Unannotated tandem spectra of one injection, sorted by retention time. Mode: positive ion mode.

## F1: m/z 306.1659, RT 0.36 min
> 75.0909[34]
> 97.0773[30]
> 102.0572[33]
> 110.0714[33]
> 110.9765[44]
> 125.0605[37]
> 129.0668[41]
> 132.1034[100]
> 147.0754[58]
> 157.0663[38]
> 169.0071[38]
> 173.1300[30]
> 174.1291[33]
> 175.0689[63]
> 183.1156[55]
> 184.0901[29]
> 187.9268[33]
> 196.9508[36]
> 202.0694[32]
> 207.0532[29]
> 219.1322[54]
> 220.1392[41]
> 230.1182[31]
> 232.9677[32]
> 234.1082[31]
> 236.0059[30]
> 242.1569[39]
> 258.1315[29]
> 259.0467[31]
> 259.1236[29]
> 263.0627[33]
> 265.0353[36]
> 270.1534[33]
> 288.1598[36]
> 288.9800[34]
> 289.1661[33]

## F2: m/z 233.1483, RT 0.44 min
> 99.0935[43]
> 113.0710[44]
> 114.0519[46]
> 121.0910[38]
> 137.0173[33]
> 140.9871[48]
> 144.8890[34]
> 146.0603[57]
> 146.9419[32]
> 151.0666[21]
> 158.9650[40]
> 158.9977[43]
> 163.0024[31]
> 164.0866[45]
> 171.0624[35]
> 173.0803[52]
> 189.9511[38]
> 192.0909[16]
> 199.1269[54]
> 209.0050[22]
> 215.1459[48]
> 215.9787[56]
> 217.0211[46]
> 218.1836[35]
> 231.1398[47]
> 233.1494[100]

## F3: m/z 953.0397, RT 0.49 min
> 128.0357[49]
> 133.0651[40]
> 277.3206[6]
> 353.0296[40]
> 408.6528[10]
> 464.0465[33]
> 478.2099[27]
> 520.2193[5]
> 554.8141[9]
> 586.8239[27]
> 587.7788[20]
> 594.3394[45]
> 616.8909[42]
> 623.9843[23]
> 666.0838[12]
> 689.8378[44]
> 731.7049[43]
> 738.8928[31]
> 787.1740[36]
> 797.0203[40]
> 798.0262[36]
> 798.8641[46]
> 805.1311[57]
> 807.4084[51]
> 811.4566[50]
> 826.9264[32]
> 847.0829[23]
> 859.0040[50]
> 896.5419[47]
> 899.4222[36]
> 912.5162[12]
> 920.5775[35]
> 922.0046[100]
> 923.0090[33]
> 925.0329[31]
> 932.9424[23]

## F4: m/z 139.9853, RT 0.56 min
> 110.0735[45]
> 115.0540[89]
> 121.0422[100]
> 121.9686[60]
> 128.1055[66]
> 130.0317[31]

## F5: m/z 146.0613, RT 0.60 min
> 120.1100[60]
> 121.9466[21]
> 125.9836[13]
> 128.9493[41]
> 129.1108[40]
> 130.0545[100]
> 144.0781[43]

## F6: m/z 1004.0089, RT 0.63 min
> 205.1048[22]
> 482.9783[44]
> 502.1593[43]
> 510.9964[46]
> 561.7120[23]
> 631.3633[52]
> 640.6832[27]
> 656.0317[35]
> 678.3814[50]
> 686.1161[35]
> 745.8386[47]
> 768.5253[33]
> 783.3372[28]
> 795.6724[20]
> 815.5092[35]
> 851.4035[18]
> 865.4261[41]
> 865.9120[39]
> 869.9515[22]
> 876.9092[28]
> 877.4161[40]
> 912.3659[35]
> 914.0995[17]
> 915.8978[10]
> 942.7116[18]
> 943.9841[100]
> 944.1175[50]
> 944.9525[39]
> 944.9775[20]
> 944.9996[28]
> 945.6346[13]
> 947.4346[8]
> 961.3042[27]
> 986.0621[27]
> 991.0928[35]
> 1001.6398[19]

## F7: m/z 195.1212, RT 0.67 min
> 114.0550[38]
> 131.0025[40]
> 137.0196[43]
> 150.0923[37]
> 152.0613[51]
> 153.0346[50]
> 166.9824[31]
> 174.9923[38]
> 177.0113[100]
> 177.9551[49]
> 193.0575[39]

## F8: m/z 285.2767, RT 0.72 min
> 97.0714[100]
> 106.0889[93]
> 116.0723[68]
> 130.0657[80]
> 134.1093[58]
> 153.0223[100]
> 183.1102[47]
> 219.2106[63]
> 224.1766[47]
> 226.9652[77]
> 230.1181[55]
> 234.1416[20]
> 257.2529[85]
> 258.2497[53]
> 270.1102[58]
> 283.1436[40]

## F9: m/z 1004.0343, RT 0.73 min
> 192.0826[36]
> 213.8576[3]
> 261.1135[25]
> 348.7648[22]
> 402.7962[14]
> 602.4836[17]
> 610.5015[38]
> 808.4941[25]
> 825.7820[25]
> 841.0350[3]
> 854.9141[31]
> 895.8148[17]
> 915.0546[22]
> 920.9092[4]
> 922.0268[28]
> 926.2617[13]
> 943.9899[100]
> 945.0065[31]
> 945.1386[9]
> 945.9770[18]
> 988.4003[12]

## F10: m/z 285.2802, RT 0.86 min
> 103.0770[34]
> 183.8555[4]
> 190.0278[40]
> 193.9959[31]
> 194.9812[25]
> 210.1256[24]
> 218.0160[29]
> 225.0028[34]
> 225.9979[33]
> 228.2713[25]
> 229.1140[36]
> 231.0489[36]
> 237.0189[8]
> 239.1592[28]
> 242.9751[48]
> 243.2358[30]
> 244.8430[29]
> 244.9894[23]
> 245.9404[32]
> 248.9393[25]
> 249.1937[41]
> 256.7552[31]
> 257.2497[28]
> 265.1843[19]
> 267.2429[28]
> 269.1397[26]
> 283.2609[35]
> 285.2768[100]

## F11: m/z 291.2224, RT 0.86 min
> 75.0909[9]
> 107.0401[30]
> 119.0868[20]
> 126.1086[9]
> 132.0661[22]
> 132.1027[25]
> 158.0602[20]
> 158.1205[28]
> 160.1329[100]
> 161.0821[26]
> 165.8989[24]
> 169.0899[21]
> 181.9380[17]
> 187.1446[20]
> 199.0622[20]
> 231.9512[17]
> 243.2234[22]
> 244.1211[5]
> 257.0678[24]
> 272.0959[22]
> 273.2216[27]
> 274.2206[17]
> 289.2067[22]

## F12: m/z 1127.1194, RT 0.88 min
> 81.9977[4]
> 112.8997[14]
> 183.0968[20]
> 188.0715[94]
> 205.0978[100]
> 261.1586[17]
> 528.4902[14]
> 635.0089[7]
> 676.8118[3]
> 727.3188[4]
> 791.3783[10]
> 810.9238[21]
> 840.6487[14]
> 871.3903[16]
> 922.0099[42]
> 922.9878[31]
> 923.0487[18]
> 923.8712[12]
> 928.4073[18]
> 943.9836[18]
> 947.9248[9]
> 975.0135[19]
> 1005.9462[24]
> 1020.9990[14]
> 1031.9847[4]
> 1042.7465[11]
> 1049.9950[29]
> 1082.9502[12]
> 1099.7738[14]
> 1106.7938[11]

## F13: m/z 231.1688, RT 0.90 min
> 98.0621[32]
> 100.9304[40]
> 107.0401[39]
> 112.9927[32]
> 115.9608[27]
> 116.0680[34]
> 116.9595[34]
> 118.0865[30]
> 120.8524[25]
> 132.1095[43]
> 142.9765[24]
> 144.9656[25]
> 145.9593[30]
> 151.0715[16]
> 158.9976[20]
> 161.9598[38]
> 165.0592[41]
> 167.0749[48]
> 169.0796[43]
> 178.1170[22]
> 183.1106[83]
> 183.1748[34]
> 184.1160[34]
> 184.9974[35]
> 189.9620[39]
> 191.9695[24]
> 207.9705[37]
> 211.1741[30]
> 228.9785[23]
> 229.0266[34]
> 229.0869[21]
> 229.1213[100]
> 229.1518[73]

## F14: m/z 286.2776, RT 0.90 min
> 110.0714[100]
> 126.0907[72]
> 137.1314[95]
> 145.0327[79]
> 146.9467[84]
> 149.1356[53]
> 153.0666[77]
> 173.1483[9]
> 196.1696[91]
> 199.0959[49]
> 207.9791[49]
> 209.1949[77]
> 210.9341[44]
> 221.0294[63]
> 225.1013[56]
> 225.2207[79]
> 227.0163[63]
> 228.0309[84]
> 229.1080[63]
> 229.2134[86]
> 239.0269[54]
> 244.2362[93]
> 254.1471[95]
> 258.2434[88]
> 265.2621[39]
> 267.1876[61]
> 269.1364[46]
> 270.1364[58]
> 284.1660[91]
> 284.3001[51]

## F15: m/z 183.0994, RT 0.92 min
> 97.9655[20]
> 98.9727[19]
> 98.9964[25]
> 110.0923[21]
> 112.9567[30]
> 124.0366[24]
> 125.9868[25]
> 127.0378[18]
> 139.0889[25]
> 144.1855[6]
> 149.0918[19]
> 155.0674[19]
> 165.7989[7]
> 181.0425[9]
> 183.1007[100]

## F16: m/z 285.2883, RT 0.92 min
> 135.1160[77]
> 148.9582[83]
> 149.1331[80]
> 153.1233[77]
> 154.0901[72]
> 157.0812[100]
> 164.9825[72]
> 166.9901[40]
> 173.0331[53]
> 178.0825[73]
> 185.1544[82]
> 193.9960[80]
> 196.9787[53]
> 225.1133[52]
> 225.2135[63]
> 227.8836[52]
> 228.2323[68]
> 232.9890[92]
> 237.0006[48]
> 237.0526[68]
> 244.9988[17]
> 247.1340[65]
> 266.0763[62]
> 266.2061[52]
> 266.9307[68]
> 269.1723[62]
> 283.1136[75]

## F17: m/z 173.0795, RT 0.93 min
> 81.0991[77]
> 109.1027[60]
> 115.0369[55]
> 128.0897[39]
> 140.1047[71]
> 141.1359[21]
> 145.1022[74]
> 154.8470[100]
> 155.1096[38]
> 157.0812[45]
> 158.1205[83]
> 171.0962[45]

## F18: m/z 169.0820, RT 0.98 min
> 115.0413[41]
> 126.0953[41]
> 149.9672[100]
> 150.0558[39]
> 167.0777[56]

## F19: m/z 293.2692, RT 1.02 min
> 77.9492[22]
> 102.0411[16]
> 102.0914[17]
> 140.1071[18]
> 156.0778[24]
> 158.1131[9]
> 160.1321[100]
> 161.0570[21]
> 161.1403[25]
> 162.1372[8]
> 166.0810[21]
> 173.9848[28]
> 174.9890[20]
> 181.0776[27]
> 187.9924[24]
> 189.0580[12]
> 191.1021[21]
> 203.0551[14]
> 208.8612[16]
> 211.1163[21]
> 243.8819[18]
> 250.0144[25]
> 273.0718[18]
> 273.2166[33]
> 274.2141[11]
> 287.9256[9]
> 291.1459[16]

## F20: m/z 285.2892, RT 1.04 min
> 112.0260[50]
> 135.1207[70]
> 136.1219[79]
> 149.0117[86]
> 158.1657[62]
> 165.0030[70]
> 170.9922[59]
> 191.9696[57]
> 203.1516[9]
> 209.8460[80]
> 221.0295[88]
> 225.2179[57]
> 226.2255[71]
> 227.0074[91]
> 237.0313[96]
> 237.2213[77]
> 245.0394[68]
> 257.0967[86]
> 257.2467[66]
> 265.1423[48]
> 265.2428[57]
> 266.2530[79]
> 267.1975[64]
> 269.2378[91]
> 271.2202[54]
> 283.1103[66]
> 283.1539[100]
> 283.2811[23]

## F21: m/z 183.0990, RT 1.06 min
> 96.1227[9]
> 97.9675[9]
> 113.9615[8]
> 114.9302[7]
> 123.1141[9]
> 125.0715[12]
> 130.9706[8]
> 131.0002[9]
> 137.9599[9]
> 141.9592[18]
> 142.9545[11]
> 142.9765[10]
> 145.1022[10]
> 148.9242[10]
> 154.0703[12]
> 155.0695[9]
> 159.9651[9]
> 164.9901[7]
> 165.0898[10]
> 167.0080[8]
> 167.0749[9]
> 176.0910[9]
> 178.9865[8]
> 181.0749[12]
> 181.1068[3]
> 181.1630[6]
> 181.2273[3]
> 183.1001[100]

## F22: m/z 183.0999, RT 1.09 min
> 123.0456[16]
> 124.0543[19]
> 140.8500[20]
> 141.9587[73]
> 144.9991[29]
> 154.0678[23]
> 159.9601[11]
> 164.0712[17]
> 167.1058[15]
> 181.0747[20]
> 183.1009[100]

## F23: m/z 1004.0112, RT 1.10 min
> 189.8742[20]
> 281.1280[21]
> 313.0897[5]
> 350.1263[8]
> 420.7534[3]
> 462.5043[14]
> 498.2468[8]
> 555.7095[13]
> 563.9401[22]
> 609.9360[17]
> 627.5235[9]
> 655.9294[24]
> 689.2208[3]
> 702.6552[7]
> 826.9832[15]
> 843.9808[14]
> 943.3162[14]
> 944.0024[100]
> 944.9984[45]
> 945.9830[12]
> 948.3471[14]

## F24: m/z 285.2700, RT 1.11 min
> 100.0745[42]
> 111.0213[49]
> 111.0822[51]
> 113.1027[57]
> 121.1041[47]
> 156.0752[53]
> 163.1268[64]
> 163.1446[55]
> 164.9850[38]
> 171.1118[54]
> 173.0724[43]
> 183.0940[16]
> 199.0173[58]
> 201.1764[63]
> 202.0213[40]
> 209.0797[39]
> 211.1770[35]
> 215.1984[45]
> 220.8548[29]
> 223.0517[41]
> 224.0992[49]
> 225.1132[52]
> 227.0012[43]
> 227.1122[51]
> 227.9587[53]
> 240.9969[38]
> 243.2295[100]
> 248.2521[25]
> 257.2430[43]
> 283.1656[40]
> 283.2307[30]
> 283.2609[50]

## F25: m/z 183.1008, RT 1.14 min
> 115.9694[34]
> 132.9641[30]
> 141.0556[24]
> 141.9670[34]
> 142.9646[21]
> 167.0723[35]
> 181.0747[36]
> 183.0974[100]

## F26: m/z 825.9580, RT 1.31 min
> 210.0738[62]
> 338.9052[56]
> 391.7302[32]
> 484.2387[26]
> 493.0589[52]
> 505.8541[82]
> 577.8436[80]
> 579.4233[42]
> 587.1180[52]
> 592.0419[54]
> 615.9572[74]
> 617.4793[74]
> 636.1929[62]
> 639.0321[12]
> 661.9783[62]
> 693.9733[48]
> 730.8654[58]
> 731.9472[100]
> 761.4360[70]
> 764.9986[44]
> 779.7599[84]

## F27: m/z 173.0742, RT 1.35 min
> 91.0542[25]
> 110.9753[25]
> 111.0424[33]
> 114.0903[100]
> 124.9559[34]
> 125.9880[20]
> 126.9549[23]
> 130.0068[34]
> 143.0789[25]
> 153.0199[32]
> 155.0675[32]
> 158.0057[41]
> 165.0158[33]

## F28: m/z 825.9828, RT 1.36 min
> 247.8887[86]
> 265.9044[93]
> 266.9504[77]
> 336.1485[95]
> 337.8985[73]
> 338.9052[86]
> 343.2863[11]
> 357.9186[100]
> 451.9008[91]
> 468.7571[61]
> 528.9022[100]
> 529.9004[20]
> 530.3036[25]
> 531.3169[50]
> 550.9164[39]
> 563.9500[43]
> 583.9207[77]
> 644.9116[64]
> 647.3548[61]
> 669.8047[86]
> 670.5723[41]
> 799.7533[61]
> 819.4583[52]

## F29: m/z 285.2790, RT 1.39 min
> 122.9662[35]
> 128.0627[36]
> 155.1740[33]
> 193.9627[36]
> 219.2136[31]
> 225.0744[14]
> 225.1103[36]
> 226.1176[20]
> 232.1240[32]
> 242.0330[28]
> 246.7494[25]
> 251.2052[43]
> 257.2433[32]
> 262.2499[36]
> 265.2524[56]
> 271.1775[40]
> 283.1241[43]
> 283.1519[29]
> 283.2638[30]
> 285.2794[100]

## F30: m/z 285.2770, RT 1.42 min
> 107.9624[44]
> 130.9979[28]
> 167.1443[38]
> 179.7834[18]
> 191.1074[26]
> 214.9298[34]
> 223.0933[33]
> 223.1349[32]
> 225.1102[25]
> 225.1430[30]
> 225.2117[19]
> 226.2312[18]
> 242.0174[31]
> 242.0763[33]
> 242.9626[31]
> 247.2434[26]
> 249.8506[26]
> 251.1230[28]
> 257.2505[32]
> 265.2518[34]
> 267.0054[18]
> 283.1402[24]
> 285.2752[100]

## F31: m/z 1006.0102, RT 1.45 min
> 194.8645[11]
> 297.9732[5]
> 300.8313[14]
> 407.1775[18]
> 453.9588[14]
> 477.4484[13]
> 502.9174[21]
> 533.6309[20]
> 557.2540[2]
> 643.5977[18]
> 706.0302[19]
> 830.0363[18]
> 909.7886[18]
> 942.1430[25]
> 943.9923[100]
> 944.1049[15]
> 944.9883[34]
> 945.5607[14]
> 945.9891[21]
> 946.1422[6]
> 948.4697[5]
> 958.2273[6]
> 994.6981[16]

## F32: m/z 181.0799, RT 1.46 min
> 86.8705[31]
> 119.9484[42]
> 127.0714[49]
> 132.9802[29]
> 139.9681[52]
> 141.9591[97]
> 157.0513[38]
> 161.0569[35]
> 164.9672[38]
> 165.0513[40]
> 165.0822[46]
> 179.1357[11]
> 181.0833[100]

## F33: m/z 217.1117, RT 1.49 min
> 123.1185[31]
> 141.0934[44]
> 176.9954[32]
> 183.1075[34]
> 201.0043[31]
> 208.1399[41]
> 217.1084[100]

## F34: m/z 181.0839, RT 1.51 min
> 97.9690[100]
> 102.9477[45]
> 116.1238[51]
> 124.0499[44]
> 124.9982[34]
> 137.0918[40]
> 141.9593[80]
> 142.0951[36]
> 143.0027[18]
> 144.9944[33]
> 155.0700[49]
> 159.9737[48]
> 162.0865[38]
> 165.0899[26]
> 179.1411[34]

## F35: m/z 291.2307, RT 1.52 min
> 88.9847[69]
> 89.8843[7]
> 123.0457[100]
> 130.0340[7]
> 132.1485[58]
> 139.0348[42]
> 140.0388[52]
> 142.1188[63]
> 143.0813[55]
> 144.1019[32]
> 144.1760[47]
> 147.0577[60]
> 148.0440[59]
> 160.1334[45]
> 165.0695[16]
> 171.0442[26]
> 187.9923[55]
> 213.1627[44]
> 220.9170[45]
> 249.0901[86]
> 251.8712[52]
> 273.2087[67]
> 275.2564[58]
> 280.9146[49]
> 289.2102[49]
> 289.2339[22]

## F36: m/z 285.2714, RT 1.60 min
> 123.1141[63]
> 125.0894[21]
> 138.8965[54]
> 180.9140[45]
> 195.1758[60]
> 198.9963[37]
> 213.1161[12]
> 221.0383[42]
> 222.0009[24]
> 223.1020[51]
> 225.1133[100]
> 226.9653[10]
> 227.0103[57]
> 229.2225[33]
> 239.0269[51]
> 240.2283[40]
> 241.2102[33]
> 243.0651[48]
> 244.2331[38]
> 244.9988[46]
> 245.8873[19]
> 249.1089[19]
> 252.1839[40]
> 260.9785[32]
> 265.2599[68]
> 266.2549[21]
> 269.2213[61]
> 279.7849[70]
> 283.1468[55]
> 283.1872[14]
> 283.2576[44]

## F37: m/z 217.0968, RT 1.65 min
> 92.8632[56]
> 110.0673[41]
> 123.0766[52]
> 131.0093[23]
> 135.0837[50]
> 138.0184[26]
> 141.0910[61]
> 144.0823[50]
> 157.0438[67]
> 174.0215[56]
> 175.0003[56]
> 175.0468[67]
> 177.0086[62]
> 179.0611[41]
> 183.0991[100]
> 197.1435[54]
> 199.0482[45]
> 199.0903[45]
> 199.1240[57]
> 200.1338[67]
> 201.1215[69]
> 205.1276[60]
> 206.0693[24]
> 208.0968[70]

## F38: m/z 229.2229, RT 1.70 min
> 98.9588[44]
> 112.9547[67]
> 113.9594[43]
> 115.9651[54]
> 134.9473[33]
> 139.9799[100]
> 150.9835[45]
> 157.0613[38]
> 163.9413[22]
> 169.0848[54]
> 182.1233[49]
> 184.9893[38]
> 187.1120[43]
> 187.1692[38]
> 190.9603[35]
> 192.1819[44]
> 204.9624[50]
> 212.9884[31]
> 213.9508[32]
> 227.1212[20]

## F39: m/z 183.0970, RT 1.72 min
> 97.9814[14]
> 111.0424[11]
> 112.0281[17]
> 113.9627[14]
> 114.0678[19]
> 121.0998[14]
> 125.0606[14]
> 125.9880[16]
> 129.0555[8]
> 131.0026[13]
> 137.0965[10]
> 138.0933[15]
> 139.9611[15]
> 141.9593[60]
> 142.9362[10]
> 143.9658[13]
> 147.0867[22]
> 149.0968[11]
> 155.0650[19]
> 158.0205[16]
> 161.0393[5]
> 165.0874[14]
> 167.0699[13]
> 172.0425[17]
> 175.0759[10]
> 179.9918[18]
> 181.0808[30]
> 183.1000[100]

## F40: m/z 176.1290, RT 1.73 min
> 76.9003[95]
> 115.9845[100]
> 117.9365[79]
> 128.9561[48]
> 129.0555[90]
> 157.9955[59]
> 158.0155[54]
> 158.1211[82]

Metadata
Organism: Homo sapiens
Instrument: maXis
Study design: Skin swabs from many body sites of two healthy volunteers were analysed by LC-MS/MS to map the molecular composition of the skin surface in 3D. Beauty products used by the subjects and blanks are also included.
Material: skin swab
Clinical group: healthy
Extract: ethanol-water (1:1)
Method: electrospray ionization (positive), C18 reverse phase, maXis Impact
Dataset: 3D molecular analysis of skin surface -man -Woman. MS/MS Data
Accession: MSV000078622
